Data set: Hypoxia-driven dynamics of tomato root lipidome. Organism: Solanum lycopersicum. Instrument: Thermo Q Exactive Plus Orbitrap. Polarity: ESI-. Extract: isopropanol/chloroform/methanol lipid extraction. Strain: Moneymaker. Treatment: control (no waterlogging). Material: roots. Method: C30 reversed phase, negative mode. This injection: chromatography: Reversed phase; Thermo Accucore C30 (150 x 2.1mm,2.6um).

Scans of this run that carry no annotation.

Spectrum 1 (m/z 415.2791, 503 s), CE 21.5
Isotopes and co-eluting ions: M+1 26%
51.005 / 3 | 70.985 / 18 | 147.056 / 5 | 162.026 / 4 | 163.032 / 27 | 197.856 / 3 | 237.808 / 3 | 387.284 / 14
415.279 / 100

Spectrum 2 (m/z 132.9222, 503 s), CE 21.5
100.932 / 9 | 115.919 / 100 | 116.919 / 4 | 132.922 / 19

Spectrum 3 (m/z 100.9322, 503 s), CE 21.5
70.877 / 1 | 70.881 / 1 | 100.932 / 100

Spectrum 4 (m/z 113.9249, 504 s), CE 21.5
68.994 / 25 | 69.998 / 21 | 97.930 / 12 | 113.925 / 100

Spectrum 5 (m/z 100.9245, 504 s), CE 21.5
99.924 / 28 | 100.898 / 1 | 100.925 / 23 | 100.932 / 100

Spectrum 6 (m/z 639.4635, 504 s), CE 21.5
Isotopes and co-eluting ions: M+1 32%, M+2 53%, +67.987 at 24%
69.064 / 28 | 69.068 / 100 | 96.924 / 6 | 125.096 / 5 | 163.032 / 9 | 163.117 / 6 | 193.006 / 5 | 237.100 / 5
250.992 / 5 | 283.027 / 6 | 353.233 / 6

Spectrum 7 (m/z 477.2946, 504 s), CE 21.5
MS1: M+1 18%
163.033 / 100

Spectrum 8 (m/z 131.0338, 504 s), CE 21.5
87.044 / 12 | 99.924 / 30 | 113.925 / 100 | 131.033 / 5

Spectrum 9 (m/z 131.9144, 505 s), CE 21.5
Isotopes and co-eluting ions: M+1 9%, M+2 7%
99.924 / 6 | 100.932 / 6 | 115.919 / 100

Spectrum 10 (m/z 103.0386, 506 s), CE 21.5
57.033 / 96 | 99.924 / 27 | 100.925 / 100 | 103.039 / 50

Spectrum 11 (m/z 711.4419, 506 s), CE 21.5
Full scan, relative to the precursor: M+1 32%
79.051 / 5 | 94.995 / 2 | 95.937 / 3 | 147.954 / 3 | 158.974 / 3 | 162.025 / 3 | 163.033 / 29 | 279.234 / 4
357.165 / 14 | 375.175 / 15 | 431.202 / 19 | 449.211 / 11 | 562.340 / 3 | 577.590 / 3 | 669.074 / 3 | 694.061 / 3
711.442 / 100

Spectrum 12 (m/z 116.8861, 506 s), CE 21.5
99.924 / 100 | 100.925 / 15 | 116.887 / 6

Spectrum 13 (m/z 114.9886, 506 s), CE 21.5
68.994 / 7 | 97.930 / 8 | 99.924 / 100

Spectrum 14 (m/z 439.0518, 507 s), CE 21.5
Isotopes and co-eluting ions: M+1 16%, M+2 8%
68.995 / 5 | 112.984 / 79 | 162.025 / 4 | 325.059 / 100 | 325.097 / 5

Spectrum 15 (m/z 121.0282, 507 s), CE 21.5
61.030 / 3 | 121.028 / 100

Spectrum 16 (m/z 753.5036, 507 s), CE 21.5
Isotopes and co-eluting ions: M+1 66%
158.974 / 5 | 163.033 / 100 | 753.510 / 6

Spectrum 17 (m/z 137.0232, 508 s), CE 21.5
64.943 / 7 | 85.085 / 8 | 93.033 / 100 | 137.023 / 98

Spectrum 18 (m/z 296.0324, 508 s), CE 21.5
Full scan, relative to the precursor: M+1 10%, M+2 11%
104.082 / 2 | 296.032 / 100

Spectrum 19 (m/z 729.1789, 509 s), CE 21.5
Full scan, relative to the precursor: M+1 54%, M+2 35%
91.021 / 25 | 163.032 / 8 | 165.040 / 100 | 165.978 / 6 | 223.028 / 11 | 239.059 / 16

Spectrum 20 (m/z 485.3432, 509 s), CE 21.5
53.928 / 5 | 70.952 / 13 | 70.956 / 5 | 100.932 / 13 | 112.984 / 3 | 115.919 / 28 | 158.975 / 70 | 159.975 / 4
208.895 / 3 | 251.064 / 3 | 295.134 / 3 | 325.058 / 7 | 485.342 / 100

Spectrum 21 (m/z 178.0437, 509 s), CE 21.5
84.989 / 11 | 95.015 / 4 | 134.874 / 11 | 134.987 / 11 | 146.047 / 5 | 161.888 / 7 | 162.025 / 62 | 166.208 / 5
178.043 / 100

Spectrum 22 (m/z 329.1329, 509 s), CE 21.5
69.082 / 82 | 163.033 / 100 | 247.845 / 4

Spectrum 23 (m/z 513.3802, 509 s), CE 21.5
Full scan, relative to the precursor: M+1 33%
53.007 / 5 | 111.080 / 60 | 148.006 / 7 | 163.032 / 65 | 173.081 / 30 | 215.788 / 6 | 229.108 / 73 | 247.119 / 70
283.264 / 94 | 513.381 / 100

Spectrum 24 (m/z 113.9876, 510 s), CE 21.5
68.994 / 100 | 69.998 / 78 | 97.930 / 51 | 113.988 / 16

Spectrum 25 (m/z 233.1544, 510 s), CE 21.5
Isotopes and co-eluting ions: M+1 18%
50.906 / 1 | 83.049 / 1 | 152.927 / 1 | 158.018 / 1 | 163.033 / 1 | 169.910 / 1 | 188.942 / 1 | 233.154 / 100

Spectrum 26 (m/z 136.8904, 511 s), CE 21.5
93.033 / 26 | 120.896 / 2 | 124.008 / 2 | 136.891 / 100

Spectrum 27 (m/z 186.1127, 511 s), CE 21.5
125.096 / 55 | 142.897 / 17 | 158.892 / 25 | 186.113 / 100

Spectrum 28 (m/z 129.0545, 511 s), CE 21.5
84.984 / 45 | 85.028 / 33 | 88.054 / 19 | 99.925 / 100 | 112.992 / 19 | 129.055 / 34

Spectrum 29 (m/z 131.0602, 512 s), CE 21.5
85.065 / 6 | 87.044 / 13 | 98.938 / 3 | 99.924 / 23 | 113.925 / 78 | 131.060 / 100

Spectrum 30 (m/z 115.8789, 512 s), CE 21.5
99.924 / 100 | 115.882 / 5

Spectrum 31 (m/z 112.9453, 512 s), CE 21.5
68.994 / 100

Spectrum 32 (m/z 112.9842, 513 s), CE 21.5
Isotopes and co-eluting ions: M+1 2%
68.994 / 100 | 112.984 / 10

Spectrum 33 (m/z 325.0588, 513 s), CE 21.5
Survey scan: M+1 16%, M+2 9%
162.025 / 29 | 163.032 / 15 | 325.059 / 100

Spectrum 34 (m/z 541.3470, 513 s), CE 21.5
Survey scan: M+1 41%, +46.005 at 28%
147.055 / 3 | 162.025 / 2 | 163.032 / 28 | 333.164 / 2 | 384.865 / 1 | 513.352 / 11 | 521.938 / 1 | 537.496 / 1
541.347 / 100

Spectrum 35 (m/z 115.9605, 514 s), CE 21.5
99.924 / 100 | 115.957 / 5

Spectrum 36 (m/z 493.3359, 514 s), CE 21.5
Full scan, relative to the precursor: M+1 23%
76.030 / 1 | 100.959 / 1 | 180.923 / 1 | 193.925 / 1 | 211.208 / 1 | 310.686 / 1 | 375.018 / 1 | 420.870 / 1
432.712 / 1 | 461.319 / 1 | 493.336 / 100

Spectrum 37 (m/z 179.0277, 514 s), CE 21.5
53.962 / 3 | 84.989 / 11 | 115.920 / 5 | 119.957 / 3 | 134.874 / 11 | 134.977 / 3 | 134.987 / 16 | 143.950 / 4
146.048 / 12 | 150.953 / 5 | 162.025 / 6 | 162.887 / 5 | 163.029 / 3 | 179.028 / 100

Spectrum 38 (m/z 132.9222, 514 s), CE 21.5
100.932 / 9 | 115.919 / 100 | 116.920 / 5 | 132.922 / 21

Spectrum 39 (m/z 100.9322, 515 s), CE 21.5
70.876 / 1 | 70.881 / 1 | 100.932 / 100

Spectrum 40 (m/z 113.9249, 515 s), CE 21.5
68.994 / 23 | 69.998 / 19 | 97.930 / 12 | 113.925 / 100

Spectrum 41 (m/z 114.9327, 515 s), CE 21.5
68.994 / 10 | 97.930 / 10 | 99.924 / 71 | 114.933 / 100

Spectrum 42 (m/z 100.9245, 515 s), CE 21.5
68.927 / 27 | 100.925 / 100

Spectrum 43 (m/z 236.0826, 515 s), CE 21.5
53.076 / 9 | 61.027 / 9 | 70.986 / 51 | 91.930 / 28 | 103.919 / 33 | 112.984 / 10 | 118.002 / 10 | 149.824 / 10
163.045 / 9 | 174.009 / 25 | 176.024 / 81 | 178.040 / 100 | 190.928 / 10 | 236.083 / 22

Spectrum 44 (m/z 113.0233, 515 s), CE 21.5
68.994 / 100

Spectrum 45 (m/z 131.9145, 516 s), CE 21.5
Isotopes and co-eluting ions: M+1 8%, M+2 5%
99.924 / 7 | 100.932 / 6 | 115.919 / 100

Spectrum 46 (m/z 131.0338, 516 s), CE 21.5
85.064 / 6 | 87.044 / 18 | 98.938 / 6 | 99.924 / 31 | 113.925 / 100 | 131.034 / 8

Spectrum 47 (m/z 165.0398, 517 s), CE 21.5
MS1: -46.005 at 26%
57.974 / 18 | 98.952 / 6 | 119.923 / 10 | 121.028 / 26 | 134.006 / 20 | 149.008 / 100 | 165.040 / 82

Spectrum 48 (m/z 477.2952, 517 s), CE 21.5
163.032 / 100 | 477.296 / 7

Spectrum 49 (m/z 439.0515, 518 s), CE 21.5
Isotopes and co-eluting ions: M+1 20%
68.994 / 8 | 112.984 / 81 | 325.059 / 100 | 325.098 / 5

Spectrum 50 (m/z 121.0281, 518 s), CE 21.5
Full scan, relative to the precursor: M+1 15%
57.921 / 2 | 94.029 / 3 | 121.028 / 100

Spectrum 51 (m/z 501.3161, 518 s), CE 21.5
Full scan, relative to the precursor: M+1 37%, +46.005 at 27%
131.060 / 3 | 147.055 / 5 | 162.025 / 11 | 163.033 / 67 | 245.075 / 38 | 473.321 / 20 | 483.307 / 8 | 501.316 / 100

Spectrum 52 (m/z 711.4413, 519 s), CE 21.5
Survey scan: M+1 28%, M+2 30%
53.002 / 4 | 53.029 / 4 | 57.083 / 4 | 79.051 / 4 | 97.877 / 4 | 99.860 / 4 | 163.033 / 22 | 213.057 / 4
357.165 / 14 | 375.174 / 12 | 431.202 / 10 | 711.441 / 100

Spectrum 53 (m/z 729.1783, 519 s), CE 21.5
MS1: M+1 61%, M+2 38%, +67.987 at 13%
91.021 / 32 | 149.009 / 4 | 163.032 / 8 | 165.040 / 100 | 223.028 / 16 | 239.059 / 15 | 297.047 / 4

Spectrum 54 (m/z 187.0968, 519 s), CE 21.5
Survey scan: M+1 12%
69.896 / 3 | 99.924 / 5 | 113.925 / 7 | 115.920 / 5 | 115.994 / 3 | 125.096 / 49 | 126.100 / 3 | 126.966 / 3
142.897 / 14 | 143.898 / 16 | 158.892 / 17 | 159.893 / 31 | 187.097 / 100

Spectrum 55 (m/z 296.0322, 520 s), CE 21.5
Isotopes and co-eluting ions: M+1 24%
104.032 / 2 | 200.859 / 2 | 230.027 / 2 | 296.032 / 100

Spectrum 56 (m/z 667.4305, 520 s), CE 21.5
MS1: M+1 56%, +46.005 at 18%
163.033 / 100

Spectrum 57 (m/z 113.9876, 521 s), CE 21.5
68.994 / 100 | 69.998 / 89 | 97.930 / 56 | 113.987 / 23

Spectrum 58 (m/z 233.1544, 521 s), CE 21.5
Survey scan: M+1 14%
83.049 / 1 | 100.933 / 1 | 188.943 / 1 | 190.232 / 1 | 221.062 / 1 | 224.908 / 1 | 233.154 / 100

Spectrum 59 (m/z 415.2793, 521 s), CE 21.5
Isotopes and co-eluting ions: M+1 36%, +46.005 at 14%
147.055 / 4 | 162.026 / 2 | 163.033 / 33 | 387.284 / 18 | 415.279 / 100

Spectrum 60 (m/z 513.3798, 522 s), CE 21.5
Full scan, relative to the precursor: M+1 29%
69.920 / 7 | 111.080 / 66 | 148.941 / 8 | 162.946 / 7 | 173.081 / 24 | 200.843 / 8 | 229.108 / 82 | 247.119 / 59
283.264 / 100 | 513.385 / 91
